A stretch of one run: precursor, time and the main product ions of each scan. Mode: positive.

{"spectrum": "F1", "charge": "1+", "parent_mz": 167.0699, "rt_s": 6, "msms": {"79.0537": 10.8,"83.0485": 2.1,"93.0695": 3.8,"97.0642": 2.8,"107.0489": 3.5,"107.0852": 4.1,"109.0643": 3.1,"111.0436": 5.2,"111.0794": 2.8,"121.0642": 10.4,"121.1008": 4.3,"123.0435": 3.2,"123.0802": 3.0,"125.0593": 7.7,"125.0956": 4.2,"139.0381": 5.5,"139.0748": 16.3,"139.1106": 3.7,"149.0234": 6.2,"149.0589": 13.0,"149.0954": 8.9,"167.0726": 100.0}}

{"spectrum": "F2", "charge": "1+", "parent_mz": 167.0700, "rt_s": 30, "msms": {"79.0538": 5.8,"93.0694": 3.4,"95.0489": 2.5,"97.0647": 3.2,"105.0335": 3.1,"107.0488": 4.2,"107.0847": 6.0,"109.0646": 2.8,"111.0439": 2.8,"121.0641": 13.0,"121.1008": 5.0,"123.0801": 3.1,"125.0595": 5.7,"125.0956": 3.3,"139.0386": 5.5,"139.0747": 12.7,"139.1118": 2.4,"149.0233": 5.3,"149.0592": 10.1,"149.0952": 8.1,"165.0695": 3.0,"167.0721": 100.0}}

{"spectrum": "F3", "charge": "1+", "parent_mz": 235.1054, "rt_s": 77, "msms": {"111.0530": 14.4,"151.0383": 41.5,"151.0742": 1.2,"161.0953": 1.4,"161.1318": 1.0,"163.0753": 0.9,"175.0744": 1.4,"175.1113": 1.4,"175.1470": 1.0,"177.0903": 1.2,"179.1065": 1.0,"189.0906": 1.5,"189.1264": 1.2,"193.0851": 1.5,"193.1220": 1.3,"217.0117": 1.9,"217.0851": 2.2,"217.1188": 2.7,"217.1585": 2.3,"235.1061": 100.0}}

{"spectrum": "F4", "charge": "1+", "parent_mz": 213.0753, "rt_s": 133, "msms": {"81.0695": 8.1,"95.0850": 7.0,"107.0482": 8.7,"109.0641": 7.4,"111.0436": 20.4,"121.0638": 11.5,"123.0797": 7.3,"125.0588": 12.6,"137.0828": 17.9,"139.0743": 11.4,"149.0597": 22.9,"151.0741": 9.7,"153.0542": 44.8,"153.1014": 9.8,"167.0698": 93.4,"171.0641": 7.3,"177.0537": 19.4,"185.0801": 10.1,"195.0644": 52.0,"195.0792": 7.2,"195.0983": 16.0,"213.0717": 100.0}}

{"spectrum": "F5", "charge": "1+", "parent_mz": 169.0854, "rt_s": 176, "msms": {"71.0488": 1.2,"81.0693": 9.0,"95.0486": 1.8,"95.0849": 5.5,"99.0434": 1.9,"99.0798": 7.5,"105.0692": 3.6,"107.0849": 1.7,"109.0277": 1.3,"109.0641": 37.0,"111.0434": 3.1,"123.0440": 1.6,"123.0797": 18.6,"125.0593": 1.2,"127.0384": 1.6,"127.0747": 10.3,"133.0640": 2.3,"137.0593": 1.2,"141.0541": 3.7,"141.0903": 11.5,"151.0747": 22.0,"169.0860": 100.0}}

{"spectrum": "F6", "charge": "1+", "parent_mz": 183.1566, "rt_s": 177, "msms": {"123.0799": 4.7,"137.0956": 2.6,"165.0908": 4.6,"165.1459": 100.0,"183.1574": 7.2}}

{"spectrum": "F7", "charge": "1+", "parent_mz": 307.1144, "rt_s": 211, "msms": {"153.0905": 0.9,"177.0527": 0.8,"178.0857": 0.9,"185.1362": 1.9,"205.0854": 0.9,"219.1010": 0.7,"243.1014": 0.8,"245.0768": 0.7,"245.1149": 0.9,"247.0967": 1.0,"249.0733": 0.8,"261.1122": 1.6,"263.1260": 1.7,"271.0952": 0.8,"271.1794": 0.7,"275.1400": 1.2,"281.0780": 0.7,"289.0700": 1.2,"289.1065": 2.9,"289.1572": 4.3,"289.1885": 3.8,"307.1139": 100.0}}

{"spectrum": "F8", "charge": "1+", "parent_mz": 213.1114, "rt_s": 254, "msms": {"107.0849": 12.9,"111.0433": 7.0,"111.0793": 6.0,"121.0639": 5.4,"125.0955": 30.8,"135.0798": 100.0,"139.0746": 10.9,"149.0958": 10.8,"153.0539": 7.3,"153.0903": 91.2,"155.0699": 5.1,"163.0745": 14.4,"167.0707": 5.5,"167.1059": 21.9,"171.0806": 5.5,"177.0900": 9.6,"181.0851": 68.8,"185.0584": 6.7,"185.0938": 9.7,"185.1181": 5.2,"195.1010": 26.0,"213.1131": 81.9}}

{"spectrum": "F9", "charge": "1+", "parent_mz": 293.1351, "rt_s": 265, "msms": {"229.1214": 0.8,"231.1358": 0.6,"233.0791": 0.6,"233.1150": 0.9,"247.0952": 0.5,"247.1320": 1.4,"249.1100": 0.5,"257.1164": 0.6,"267.0648": 1.6,"275.0909": 0.6,"275.1245": 1.9,"275.1779": 1.3,"275.2162": 0.6,"293.1348": 100.0}}

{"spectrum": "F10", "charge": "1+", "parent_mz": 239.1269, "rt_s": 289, "msms": {"121.1005": 9.5,"123.0800": 7.9,"125.0593": 6.4,"133.1008": 9.9,"137.0594": 7.8,"151.0748": 7.9,"151.1113": 6.9,"161.0951": 10.8,"165.0895": 11.1,"175.1109": 17.5,"179.0698": 12.7,"179.1060": 18.6,"181.0854": 7.4,"193.0858": 9.9,"193.1213": 37.4,"203.1057": 20.6,"207.1000": 7.7,"221.0792": 7.6,"221.1160": 48.7,"221.1534": 9.2,"221.1999": 7.0,"239.1247": 100.0}}

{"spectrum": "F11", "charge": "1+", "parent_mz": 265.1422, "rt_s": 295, "msms": {"100.0751": 4.8,"109.0642": 2.6,"149.0952": 3.0,"159.1166": 2.6,"163.0740": 2.7,"177.0898": 3.6,"177.1260": 3.3,"187.1101": 2.9,"191.1052": 3.2,"195.0642": 4.1,"201.1263": 4.9,"205.0851": 15.6,"205.1210": 8.9,"207.1011": 5.1,"219.1010": 6.1,"219.1366": 12.0,"223.0932": 2.6,"229.1209": 6.3,"247.0954": 8.9,"247.1315": 20.6,"247.1871": 2.6,"265.1405": 100.0}}

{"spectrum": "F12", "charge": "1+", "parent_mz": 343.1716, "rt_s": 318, "msms": {"83.0493": 2.6,"85.0650": 4.0,"87.9465": 3.2,"97.0647": 4.3,"111.0801": 3.2,"113.0599": 4.6,"123.0800": 2.5,"127.0757": 3.1,"151.0752": 4.3,"199.7900": 2.5,"217.1333": 5.5,"255.1212": 3.7,"259.0718": 4.1,"273.1984": 4.1,"285.1324": 2.5,"307.1537": 3.9,"319.1781": 2.5,"325.0728": 2.9,"325.1118": 3.8,"325.1499": 4.5,"325.1905": 6.2,"343.1740": 100.0}}

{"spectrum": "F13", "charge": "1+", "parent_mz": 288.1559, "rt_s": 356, "msms": {"111.0812": 0.6,"139.0362": 0.6,"228.1035": 1.3,"242.1169": 0.8,"260.1281": 1.0,"260.2016": 0.8,"270.0782": 1.0,"270.1099": 2.1,"270.1485": 2.0,"270.1858": 1.7,"270.2209": 1.2,"288.1572": 100.0}}

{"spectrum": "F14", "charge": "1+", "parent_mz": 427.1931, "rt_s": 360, "msms": {"111.0799": 2.6,"139.0746": 2.3,"179.0689": 3.0,"197.0781": 2.5,"211.0933": 4.0,"213.1092": 6.2,"223.0936": 3.6,"224.2003": 3.1,"239.0884": 3.9,"255.1208": 2.5,"267.0828": 4.4,"267.1197": 2.8,"295.1143": 5.9,"309.1274": 2.0,"323.1452": 2.6,"345.2152": 2.1,"367.1714": 3.7,"381.1477": 3.1,"391.1694": 3.3,"406.1320": 2.5,"409.2529": 2.8,"427.1910": 100.0}}

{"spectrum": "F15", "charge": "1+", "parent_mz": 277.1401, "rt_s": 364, "msms": {"276.2316": 10.1,"277.1402": 100.0,"277.2341": 10.4}}

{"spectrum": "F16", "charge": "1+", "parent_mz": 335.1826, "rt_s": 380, "msms": {"95.0852": 0.6,"165.0901": 1.0,"191.1053": 0.7,"207.0998": 0.7,"225.1637": 0.7,"229.1588": 0.7,"243.1736": 4.9,"247.1312": 0.7,"257.1156": 0.7,"271.1684": 1.5,"275.1255": 1.4,"275.1624": 0.9,"277.1408": 0.8,"289.1788": 17.3,"291.1558": 1.7,"299.1631": 1.0,"303.1206": 1.1,"317.1361": 1.1,"317.1723": 2.4,"317.2164": 0.8,"317.2599": 0.7,"335.1815": 100.0}}

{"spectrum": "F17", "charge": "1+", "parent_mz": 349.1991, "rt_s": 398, "msms": {"99.0437": 0.8,"171.1157": 0.7,"179.0683": 0.9,"217.1208": 2.0,"221.1148": 0.8,"239.1784": 1.0,"249.1085": 0.9,"257.1888": 16.6,"261.1474": 0.9,"275.2004": 0.9,"285.1835": 5.0,"289.1400": 2.0,"289.1777": 0.8,"291.1563": 1.4,"303.1568": 0.8,"303.1942": 1.7,"305.1711": 1.2,"313.1786": 1.0,"317.1305": 1.6,"331.1528": 1.7,"331.1889": 6.3,"349.1967": 100.0}}

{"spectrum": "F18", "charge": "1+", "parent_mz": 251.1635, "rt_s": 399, "msms": {"95.0847": 2.5,"109.1003": 2.4,"123.0798": 2.5,"137.0953": 2.6,"147.1162": 3.2,"149.0956": 3.3,"163.1109": 3.4,"173.0955": 2.5,"173.1318": 3.9,"177.0899": 2.6,"177.1262": 2.9,"187.1476": 2.7,"191.1060": 5.7,"191.1422": 4.9,"193.1219": 2.8,"205.1214": 5.2,"205.1574": 5.9,"215.1422": 4.2,"219.1011": 2.6,"233.1177": 4.6,"233.1526": 17.9,"251.1616": 100.0}}

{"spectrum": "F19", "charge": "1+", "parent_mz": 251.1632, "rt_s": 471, "msms": {"81.0694": 6.8,"95.0849": 12.0,"109.1007": 10.1,"113.0957": 6.6,"121.1004": 8.4,"123.0797": 7.6,"135.1165": 9.9,"145.1009": 7.3,"147.1162": 9.7,"149.0953": 10.4,"153.0909": 7.0,"163.1115": 7.8,"173.1321": 8.8,"177.1266": 7.2,"191.1053": 8.9,"191.1424": 16.7,"205.1581": 15.1,"215.1424": 8.2,"233.1161": 11.4,"233.1524": 52.1,"233.1858": 9.6,"251.1606": 100.0}}

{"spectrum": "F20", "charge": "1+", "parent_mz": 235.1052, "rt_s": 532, "msms": {"111.0532": 22.5,"151.0386": 55.4,"152.0419": 2.3,"235.1055": 100.0}}

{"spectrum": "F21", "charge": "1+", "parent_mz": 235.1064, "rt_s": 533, "msms": {"111.0531": 17.8,"151.0384": 46.4,"152.0416": 1.4,"235.1051": 100.0}}

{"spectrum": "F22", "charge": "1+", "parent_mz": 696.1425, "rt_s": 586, "msms": {"111.0412": 97.0,"125.0569": 25.0,"141.0518": 55.5,"155.0674": 82.0,"169.0831": 22.8,"172.0701": 28.7,"183.0986": 79.6,"185.0779": 60.8,"199.0935": 63.0,"202.0805": 41.6,"213.1090": 29.8,"227.1247": 75.0,"243.1195": 62.1,"257.1352": 100.0,"273.1300": 55.1,"429.0114": 34.0,"446.0145": 30.0,"457.0427": 52.9,"473.0375": 53.8,"476.0246": 29.5,"545.0948": 78.7,"561.0900": 25.7}}

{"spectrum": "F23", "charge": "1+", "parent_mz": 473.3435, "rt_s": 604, "msms": {"473.2837": 38.9,"473.3411": 100.0}}

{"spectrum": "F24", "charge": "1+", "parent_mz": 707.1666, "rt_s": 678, "msms": {"57.0424": 1.8,"76.9463": 1.9,"160.8187": 2.7,"211.0942": 5.0,"213.1132": 2.6,"258.0855": 2.6,"288.9364": 2.1,"314.1115": 2.5,"370.3803": 2.1,"423.1978": 9.2,"519.3618": 8.7,"533.3804": 11.1,"572.7446": 2.4,"707.1666": 100.0}}

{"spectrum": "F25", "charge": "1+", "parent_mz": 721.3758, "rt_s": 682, "msms": {"70.9415": 1.7,"70.9457": 1.6,"71.0860": 1.4,"73.9600": 1.5,"126.8479": 1.5,"175.8706": 1.7,"259.1958": 1.6,"283.2083": 1.5,"324.8602": 1.5,"397.2734": 6.8,"405.7545": 2.8,"416.1610": 1.7,"437.2103": 2.6,"445.3197": 1.5,"516.6232": 1.5,"533.3775": 4.0,"601.4276": 3.0,"710.1107": 1.5,"721.3741": 100.0}}

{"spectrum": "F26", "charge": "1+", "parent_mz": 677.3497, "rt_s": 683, "msms": {"89.9829": 1.8,"93.0423": 1.7,"100.8913": 1.6,"112.1449": 1.8,"152.0316": 1.6,"195.0995": 3.8,"211.0950": 2.7,"224.2687": 1.6,"240.9353": 1.5,"290.1706": 1.8,"297.8340": 1.7,"389.1950": 1.7,"421.2176": 5.9,"427.4082": 1.7,"467.3746": 1.7,"471.4332": 1.7,"478.9392": 1.8,"488.5581": 1.8,"489.3504": 6.6,"505.3508": 6.6,"557.3980": 3.5,"677.3423": 100.0}}

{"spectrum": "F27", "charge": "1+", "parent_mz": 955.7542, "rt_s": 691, "msms": {"58.0262": 4.9,"59.0078": 5.0,"118.0203": 5.6,"149.0275": 4.6,"263.2377": 6.1,"321.2386": 52.1,"337.2739": 17.8,"355.8170": 5.5,"506.4705": 5.3,"516.4976": 5.1,"607.6869": 5.0,"657.5032": 100.0,"890.5195": 5.5,"955.7609": 73.7}}

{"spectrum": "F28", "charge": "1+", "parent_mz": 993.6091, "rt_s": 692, "msms": {"101.0710": 2.7,"131.9815": 2.7,"294.8608": 2.6,"313.2351": 8.6,"364.0089": 2.3,"367.2552": 2.4,"426.7083": 2.3,"481.2755": 21.1,"485.4152": 2.4,"535.3228": 13.6,"536.3205": 4.0,"549.3207": 2.5,"584.7484": 2.4,"602.1598": 3.0,"681.3807": 12.1,"735.4156": 2.5,"764.1437": 2.9,"861.0683": 2.9,"974.5068": 3.0,"993.6062": 100.0}}

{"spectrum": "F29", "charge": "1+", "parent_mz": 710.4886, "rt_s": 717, "msms": {"90.1088": 2.9,"136.9445": 2.5,"148.1523": 2.7,"152.0272": 2.9,"199.1680": 7.3,"239.0947": 2.6,"259.2396": 3.1,"276.2676": 24.8,"307.2567": 3.2,"311.2936": 2.7,"439.2003": 5.2,"454.2745": 2.7,"475.0201": 2.8,"479.2300": 26.0,"495.2657": 11.2,"497.2423": 39.7,"535.2941": 76.7,"544.0850": 3.9,"553.3044": 36.0,"591.3571": 100.0,"609.3611": 9.6,"647.4197": 86.2}}

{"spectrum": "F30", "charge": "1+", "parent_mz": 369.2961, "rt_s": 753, "msms": {"55.0509": 0.6,"96.9284": 0.7,"115.9215": 0.6,"183.0707": 0.7,"190.1090": 0.7,"252.2048": 0.8,"265.9992": 0.6,"267.0516": 0.7,"275.7408": 0.7,"324.3246": 0.7,"369.2957": 100.0}}

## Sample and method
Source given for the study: environmental samples
Mass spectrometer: LTQ Orbitrap Elite
Material: sea spray aerosol on filter
Title: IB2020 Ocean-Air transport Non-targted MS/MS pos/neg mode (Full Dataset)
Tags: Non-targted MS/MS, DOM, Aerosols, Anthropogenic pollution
